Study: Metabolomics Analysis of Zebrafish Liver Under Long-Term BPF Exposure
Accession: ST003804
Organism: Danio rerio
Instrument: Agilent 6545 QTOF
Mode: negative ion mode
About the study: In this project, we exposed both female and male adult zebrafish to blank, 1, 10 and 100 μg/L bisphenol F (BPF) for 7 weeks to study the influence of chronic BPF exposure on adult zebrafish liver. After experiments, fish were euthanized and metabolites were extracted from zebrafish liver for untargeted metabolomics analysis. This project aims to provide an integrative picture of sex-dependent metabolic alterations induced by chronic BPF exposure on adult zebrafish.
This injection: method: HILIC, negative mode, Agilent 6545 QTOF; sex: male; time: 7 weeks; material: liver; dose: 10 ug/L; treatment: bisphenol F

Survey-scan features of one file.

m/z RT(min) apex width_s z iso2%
346.1 6.65 7.0e3 8 1 -
688.2 6.65 4.3e2 5 - -
143.1 6.65 3.3e2 11 - -
111.0 6.67 1.1e3 7 - -
79.0 6.67 8.0e2 6 - -
653.1 6.67 4.0e2 4 - -
173.0 6.67 3.0e2 14 - -
306.1 6.70 1.8e4 8 1 4
328.1 6.72 3.6e2 6 - -
102.1 6.75 1.3e3 10 - -
293.1 6.75 7.7e2 8 - -
315.1 6.75 3.3e2 5 - -
146.0 6.77 3.1e4 9 1 -
320.0 6.77 7.9e2 13 - -
188.1 6.77 3.0e2 5 - -
128.0 6.79 8.4e2 9 - -
488.2 6.80 4.3e3 10 1 -
662.1 6.80 2.5e3 9 1 -
540.1 6.80 7.6e2 7 - -
121.0 6.80 3.1e2 28 - -
174.1 6.84 6.8e2 5 - -
341.1 6.85 8.9e2 12 - -
214.1 6.85 6.1e2 7 - -
131.1 6.87 4.9e2 6 - -
474.1 6.90 6.0e2 5 - -
91.0 6.92 1.9e3 4 - -
87.0 6.92 3.2e2 25 - -
132.0 6.95 8.2e3 10 - -
91.0 6.97 1.7e3 4 - -
237.1 6.97 3.4e2 19 - -
88.0 6.99 5.1e2 11 - -
168.0 7.00 3.5e2 5 - -
103.0 7.02 7.0e2 13 - -
244.1 7.02 3.7e2 5 - -
154.1 7.04 8.5e2 16 - -
97.0 7.04 5.9e2 14 - -
179.1 7.07 1.0e3 9 - -
154.9 7.07 8.3e2 27 - -
157.1 7.07 3.4e2 34 - -
173.0 7.09 4.2e3 28 - -
